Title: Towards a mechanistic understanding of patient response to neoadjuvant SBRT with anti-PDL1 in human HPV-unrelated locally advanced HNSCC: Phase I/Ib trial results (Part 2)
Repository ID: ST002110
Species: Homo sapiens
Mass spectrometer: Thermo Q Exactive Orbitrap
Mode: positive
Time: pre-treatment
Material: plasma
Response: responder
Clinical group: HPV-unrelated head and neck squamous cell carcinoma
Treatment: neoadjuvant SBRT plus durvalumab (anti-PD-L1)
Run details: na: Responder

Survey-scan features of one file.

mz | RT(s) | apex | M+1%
177.025 | 39 | 3.9e5 | -
598.750 | 39 | 2.7e5 | -
656.710 | 39 | 2.4e5 | -
186.912 | 39 | 1.8e5 | -
244.870 | 39 | 1.5e5 | -
121.974 | 39 | 1.4e5 | -
320.034 | 39 | 6.8e4 | -
98.919 | 40 | 3.6e5 | -
424.871 | 40 | 3.6e5 | -
250.995 | 40 | 3.1e5 | -
148.004 | 40 | 3.1e5 | -
133.061 | 40 | 2.8e5 | -
155.042 | 40 | 2.6e5 | -
504.868 | 40 | 2.0e5 | -
271.964 | 40 | 2.0e5 | -
221.988 | 40 | 2.0e5 | -
98.058 | 40 | 2.0e5 | -
298.052 | 40 | 1.6e5 | -
340.802 | 40 | 1.2e5 | -
180.904 | 40 | 1.2e5 | -
171.076 | 40 | 6.5e4 | -
192.024 | 40 | 3.6e5 | -
212.838 | 40 | 2.6e5 | -
280.847 | 40 | 2.5e5 | -
214.006 | 40 | 2.2e5 | -
274.791 | 40 | 2.1e5 | -
282.844 | 40 | 1.6e5 | -
205.068 | 40 | 1.3e5 | -
79.042 | 40 | 3.9e5 | -
126.022 | 40 | 2.9e5 | -
119.083 | 40 | 2.1e5 | -
133.074 | 40 | 1.8e5 | -
127.039 | 40 | 1.0e5 | -
88.039 | 41 | 8.0e4 | -
277.089 | 41 | 3.6e5 | -
247.042 | 41 | 3.0e5 | -
179.048 | 41 | 2.5e5 | -
176.128 | 41 | 2.1e5 | -
117.068 | 41 | 2.0e5 | -
209.091 | 41 | 4.0e5 | -
104.053 | 41 | 3.7e5 | -
192.159 | 41 | 3.7e5 | -
68.997 | 41 | 3.4e5 | -
153.138 | 41 | 3.4e5 | -
189.123 | 41 | 2.8e5 | -
202.118 | 41 | 2.6e5 | -
194.117 | 41 | 2.5e5 | -
91.054 | 41 | 2.4e5 | -
200.128 | 41 | 2.3e5 | -
315.079 | 41 | 2.2e5 | -
88.112 | 41 | 2.2e5 | -
219.141 | 41 | 2.1e5 | -
122.096 | 41 | 2.1e5 | -
154.050 | 41 | 2.0e5 | -
69.070 | 41 | 1.9e5 | -
111.005 | 41 | 1.7e5 | -
527.001 | 41 | 1.7e5 | -
178.086 | 41 | 1.6e5 | -
244.153 | 42 | 3.8e5 | -
103.054 | 42 | 2.6e5 | -
148.042 | 42 | 2.2e5 | -
149.060 | 42 | 1.9e5 | -
143.034 | 42 | 1.8e5 | -
717.840 | 42 | 1.8e5 | -
171.029 | 42 | 1.7e5 | -
189.039 | 42 | 1.5e5 | -
162.058 | 42 | 1.4e5 | -
131.049 | 42 | 1.1e5 | -
101.023 | 42 | 8.2e4 | -
806.802 | 42 | 3.3e5 | -
673.847 | 42 | 2.9e5 | -
733.833 | 42 | 2.7e5 | -
287.979 | 42 | 2.5e5 | -
181.072 | 42 | 2.0e5 | -
423.007 | 42 | 1.9e5 | -
96.044 | 42 | 1.9e5 | -
159.091 | 42 | 1.5e5 | -
336.944 | 42 | 2.7e5 | -
689.807 | 42 | 2.6e5 | -
289.980 | 42 | 2.5e5 | -
872.748 | 42 | 1.9e5 | -
719.820 | 42 | 1.8e5 | -
217.104 | 42 | 1.7e5 | -
239.148 | 42 | 1.3e5 | -
291.975 | 42 | 1.1e5 | -
735.797 | 42 | 8.8e4 | -
844.753 | 42 | 8.5e4 | -
227.079 | 42 | 8.4e4 | -
154.123 | 42 | 6.6e4 | -
185.128 | 42 | 1.4e5 | -
314.962 | 42 | 1.2e5 | -
246.170 | 42 | 8.9e4 | -
544.822 | 42 | 7.0e4 | -
102.535 | 42 | 5.4e4 | -
95.044 | 42 | 4.3e4 | -
111.039 | 43 | 2.7e5 | -
167.013 | 43 | 2.3e5 | -
123.040 | 43 | 1.5e5 | -
125.986 | 43 | 1.2e5 | -
122.547 | 43 | 1.1e5 | -
97.991 | 43 | 1.1e5 | -
167.047 | 43 | 1.0e5 | -
85.078 | 43 | 7.5e4 | -
756.717 | 43 | 5.7e4 | -
95.085 | 43 | 3.5e4 | -
677.784 | 43 | 3.4e5 | -
367.892 | 43 | 2.9e5 | -
687.829 | 43 | 2.4e5 | -
539.868 | 43 | 1.9e5 | -
716.699 | 43 | 1.7e5 | 46
816.821 | 43 | 1.2e5 | -
698.729 | 43 | 1.0e5 | -
75.080 | 43 | 1.0e5 | -
541.863 | 43 | 6.9e4 | -
70.013 | 43 | 5.4e4 | -
634.251 | 43 | 4.8e4 | -
158.567 | 43 | 2.5e4 | -
342.956 | 43 | 1.3e5 | -
359.903 | 43 | 8.9e4 | -
313.426 | 43 | 8.1e4 | -
319.941 | 43 | 4.8e4 | -
369.351 | 43 | 3.9e4 | -
655.801 | 44 | 4.1e5 | 18
97.076 | 44 | 1.3e5 | -
426.843 | 44 | 1.1e5 | -
243.099 | 44 | 7.9e4 | -
292.913 | 44 | 5.8e4 | -
300.201 | 44 | 3.6e4 | -
174.042 | 44 | 3.4e4 | -
137.096 | 44 | 3.1e4 | -
140.011 | 44 | 3.4e5 | -
657.818 | 44 | 2.4e5 | 22
148.039 | 44 | 2.3e5 | -
219.040 | 44 | 2.2e5 | -
272.951 | 44 | 1.3e5 | -
187.050 | 44 | 1.3e5 | -
488.880 | 44 | 1.1e5 | -
401.994 | 44 | 9.4e4 | -
300.946 | 44 | 8.4e4 | -
376.878 | 44 | 8.2e4 | -
444.852 | 44 | 7.6e4 | -
368.393 | 44 | 7.5e4 | -
148.063 | 44 | 6.1e4 | -
159.055 | 44 | 5.8e4 | -
468.853 | 44 | 5.0e4 | -
234.052 | 44 | 4.4e4 | -
99.080 | 44 | 3.6e4 | -
643.236 | 44 | 3.5e4 | -
211.131 | 44 | 3.1e4 | -
205.061 | 44 | 2.1e4 | -
189.066 | 44 | 2.1e5 | -
673.813 | 44 | 1.8e5 | -
487.871 | 44 | 1.5e5 | -
633.752 | 44 | 1.2e5 | -
375.878 | 44 | 7.6e4 | -
188.058 | 44 | 7.5e4 | -
118.052 | 44 | 6.8e4 | -
486.863 | 44 | 5.0e4 | -
158.154 | 44 | 4.9e4 | -
122.060 | 44 | 3.3e4 | -
155.154 | 44 | 2.8e4 | -
403.850 | 45 | 5.3e4 | -
94.546 | 45 | 4.5e4 | -
81.045 | 45 | 4.1e4 | -
125.096 | 45 | 3.5e4 | -
317.948 | 45 | 9.4e4 | -
729.760 | 45 | 3.8e4 | -
181.049 | 45 | 3.1e4 | -
228.232 | 45 | 2.9e4 | -
186.131 | 45 | 2.1e4 | -
634.811 | 45 | 1.5e5 | -
111.007 | 45 | 1.0e5 | -
295.024 | 45 | 6.4e4 | -
278.024 | 45 | 3.9e4 | -
293.910 | 45 | 2.1e4 | -
377.377 | 46 | 1.2e5 | -
895.689 | 46 | 4.4e4 | -
75.044 | 46 | 4.3e4 | -
148.023 | 46 | 3.7e4 | -
214.029 | 46 | 3.5e4 | -
851.770 | 46 | 1.2e5 | 31
177.951 | 46 | 7.6e4 | -
748.696 | 46 | 7.0e4 | -
750.693 | 46 | 3.5e4 | -
110.521 | 46 | 3.3e4 | -
133.101 | 46 | 2.9e4 | -
85.763 | 46 | 2.8e4 | -
258.980 | 46 | 2.2e5 | -
139.018 | 46 | 2.0e5 | -
172.956 | 46 | 1.8e5 | -
169.006 | 46 | 1.2e5 | -
176.953 | 46 | 6.0e4 | -
156.984 | 46 | 5.9e4 | -
756.715 | 46 | 4.7e4 | -
174.953 | 46 | 4.2e4 | -
216.981 | 47 | 2.6e5 | -
451.006 | 47 | 1.7e5 | -
252.972 | 47 | 1.4e5 | -
218.978 | 47 | 8.3e4 | -
215.983 | 47 | 6.4e4 | -
213.982 | 47 | 6.2e4 | -
177.534 | 47 | 5.2e4 | -
110.522 | 47 | 4.7e4 | -
405.026 | 47 | 4.6e4 | -
124.956 | 47 | 4.3e4 | -
109.022 | 47 | 3.8e4 | -
240.008 | 47 | 3.4e4 | -
111.055 | 47 | 3.0e4 | -
190.050 | 47 | 3.0e4 | -
195.087 | 47 | 2.7e4 | -
175.955 | 47 | 2.5e5 | -
174.957 | 47 | 1.2e5 | -
643.035 | 47 | 1.1e5 | -
313.034 | 47 | 8.5e4 | -
157.021 | 47 | 8.3e4 | -
249.018 | 47 | 4.5e4 | -
217.979 | 47 | 4.4e4 | -
196.016 | 47 | 4.2e4 | -
318.013 | 47 | 4.1e4 | -
796.851 | 47 | 3.8e4 | -
232.953 | 47 | 3.2e4 | -
164.067 | 47 | 3.0e4 | -
218.138 | 47 | 3.0e4 | -
423.007 | 47 | 1.5e5 | -
763.828 | 47 | 1.1e5 | -
166.026 | 47 | 8.6e4 | -
863.721 | 47 | 7.3e4 | 45
621.052 | 47 | 4.8e4 | -
637.016 | 47 | 4.7e4 | -
91.027 | 47 | 3.8e4 | -
117.102 | 48 | 3.7e5 | -
87.092 | 48 | 2.5e5 | -
106.086 | 48 | 1.5e5 | -
99.092 | 48 | 1.3e5 | -
272.007 | 48 | 1.3e5 | -
689.844 | 48 | 1.1e5 | -
122.547 | 48 | 1.0e5 | -
129.102 | 48 | 8.8e4 | -
862.722 | 48 | 6.4e4 | -
113.107 | 48 | 5.7e4 | -
321.998 | 48 | 5.0e4 | -
304.024 | 48 | 4.6e4 | -
131.118 | 48 | 4.6e4 | -
143.070 | 48 | 4.3e4 | -
860.719 | 48 | 4.2e4 | -
348.936 | 48 | 3.9e4 | -
141.989 | 48 | 3.5e4 | -
151.035 | 48 | 1.1e5 | -
462.962 | 48 | 1.1e5 | -
112.021 | 48 | 1.1e5 | -
172.004 | 48 | 1.1e5 | -
460.961 | 48 | 7.2e4 | -
654.988 | 48 | 6.5e4 | -
108.023 | 48 | 6.2e4 | -
132.957 | 48 | 5.5e4 | -
431.000 | 48 | 5.3e4 | -
90.091 | 48 | 4.9e4 | -
109.521 | 48 | 4.2e4 | -
297.056 | 48 | 3.6e4 | -
111.092 | 48 | 3.3e4 | -
153.993 | 48 | 3.2e4 | -
111.522 | 48 | 1.1e5 | -
183.020 | 48 | 5.4e4 | -
227.009 | 48 | 4.9e4 | -
155.003 | 48 | 4.7e4 | -
91.504 | 48 | 4.1e4 | -
211.008 | 48 | 3.8e4 | -
226.012 | 48 | 3.4e4 | -
232.521 | 48 | 2.9e4 | -
130.988 | 49 | 3.7e4 | -
190.029 | 49 | 2.9e4 | -
134.039 | 49 | 1.8e5 | -
99.531 | 49 | 1.6e5 | -
181.014 | 49 | 1.4e5 | -
450.959 | 49 | 1.4e5 | -
415.964 | 49 | 9.2e4 | -
329.006 | 49 | 7.9e4 | -
322.949 | 49 | 7.5e4 | -
166.018 | 49 | 6.6e4 | -
130.978 | 49 | 6.4e4 | -
183.010 | 49 | 6.3e4 | -
264.964 | 49 | 6.3e4 | -
475.946 | 49 | 5.3e4 | -
171.006 | 49 | 4.5e4 | -
719.855 | 49 | 4.3e4 | -
145.990 | 49 | 4.2e4 | -
102.013 | 49 | 4.2e4 | -
282.930 | 49 | 4.2e4 | -
162.034 | 49 | 4.1e4 | -
140.991 | 49 | 3.6e4 | -
283.919 | 49 | 3.6e4 | -
199.029 | 49 | 3.5e4 | -
333.029 | 49 | 3.2e4 | -
131.985 | 49 | 2.9e4 | -
140.996 | 49 | 1.8e5 | -
141.994 | 49 | 1.7e5 | -
113.071 | 49 | 1.4e5 | -
463.960 | 49 | 1.3e5 | -
127.979 | 49 | 1.2e5 | -
495.930 | 49 | 1.0e5 | -
301.003 | 49 | 1.0e5 | -
181.033 | 49 | 1.0e5 | -
180.034 | 49 | 8.9e4 | -
315.079 | 49 | 8.9e4 | -
342.029 | 49 | 8.6e4 | -
168.982 | 49 | 6.5e4 | -
183.029 | 49 | 5.2e4 | -
140.082 | 49 | 5.2e4 | -
143.981 | 49 | 5.1e4 | -
277.971 | 49 | 5.0e4 | -
72.044 | 49 | 4.7e4 | -
455.959 | 49 | 4.5e4 | -
125.972 | 49 | 4.2e4 | -
154.518 | 49 | 3.2e4 | -
672.831 | 49 | 3.1e4 | -
208.065 | 49 | 3.1e4 | -
228.232 | 49 | 3.0e4 | -
186.112 | 49 | 2.9e4 | -
89.071 | 50 | 9.1e4 | -
319.014 | 50 | 9.0e4 | -
210.009 | 50 | 6.1e4 | -
145.097 | 50 | 4.9e4 | -
99.014 | 50 | 3.6e4 | -
173.029 | 50 | 3.3e4 | -
233.982 | 50 | 3.1e4 | -
150.996 | 50 | 3.1e4 | -
266.014 | 50 | 2.5e4 | -
87.044 | 50 | 2.5e4 | -
159.013 | 50 | 7.4e4 | -
142.991 | 50 | 6.8e4 | -
106.520 | 50 | 4.7e4 | -
146.117 | 50 | 4.5e4 | -
237.955 | 50 | 4.3e4 | -
176.983 | 50 | 3.7e4 | -
371.019 | 50 | 3.6e4 | -
152.003 | 50 | 3.5e4 | -
299.932 | 50 | 3.4e4 | -
224.040 | 50 | 3.4e4 | -
155.994 | 50 | 3.2e4 | -
127.087 | 50 | 3.2e4 | -
129.066 | 50 | 3.1e4 | -
134.117 | 50 | 8.0e4 | -
276.986 | 50 | 5.2e4 | -
143.997 | 50 | 3.2e4 | -
186.993 | 50 | 2.3e4 | -
170.010 | 51 | 4.1e4 | -
109.515 | 51 | 3.6e4 | -
143.959 | 51 | 3.4e4 | -
122.060 | 51 | 2.4e4 | -
118.050 | 51 | 3.7e4 | -
106.050 | 51 | 3.6e4 | -
116.107 | 52 | 1.5e5 | -
325.006 | 52 | 5.3e4 | -
361.062 | 52 | 4.8e4 | -
294.959 | 52 | 4.5e4 | -
326.003 | 52 | 4.5e4 | -
307.024 | 52 | 3.4e4 | -
101.023 | 52 | 3.1e4 | -
199.169 | 52 | 2.9e4 | -
137.046 | 52 | 3.4e5 | -
510.861 | 52 | 1.7e5 | -
171.029 | 52 | 1.4e5 | -
152.034 | 52 | 9.6e4 | -
235.071 | 52 | 8.3e4 | -
189.039 | 52 | 7.5e4 | -
354.011 | 52 | 7.2e4 | -
98.096 | 52 | 7.2e4 | -
526.954 | 52 | 7.0e4 | -
655.988 | 52 | 6.9e4 | -
599.057 | 52 | 6.7e4 | -
702.888 | 52 | 5.6e4 | -
535.949 | 52 | 5.6e4 | -
807.060 | 52 | 5.0e4 | -
291.982 | 52 | 4.9e4 | -
224.128 | 52 | 4.4e4 | -
538.957 | 52 | 4.4e4 | -
91.054 | 52 | 3.9e4 | -
451.961 | 52 | 2.6e4 | -
212.007 | 52 | 2.6e5 | 15
68.997 | 52 | 2.6e5 | -
615.034 | 52 | 2.4e5 | 20
634.006 | 52 | 2.4e5 | 37
763.827 | 52 | 2.1e5 | -
488.879 | 52 | 1.9e5 | -
633.007 | 52 | 1.9e5 | -
211.058 | 52 | 1.8e5 | -
433.978 | 52 | 1.8e5 | 25
87.007 | 52 | 1.8e5 | -
96.044 | 52 | 1.7e5 | -
631.006 | 52 | 1.5e5 | -
125.023 | 52 | 1.5e5 | -
180.029 | 52 | 1.3e5 | -
133.032 | 52 | 1.3e5 | -
469.999 | 52 | 1.3e5 | -
143.034 | 52 | 1.1e5 | -
451.988 | 52 | 1.1e5 | -
229.155 | 52 | 9.0e4 | -
143.930 | 52 | 8.3e4 | -
335.977 | 52 | 7.8e4 | -
446.004 | 52 | 7.7e4 | -
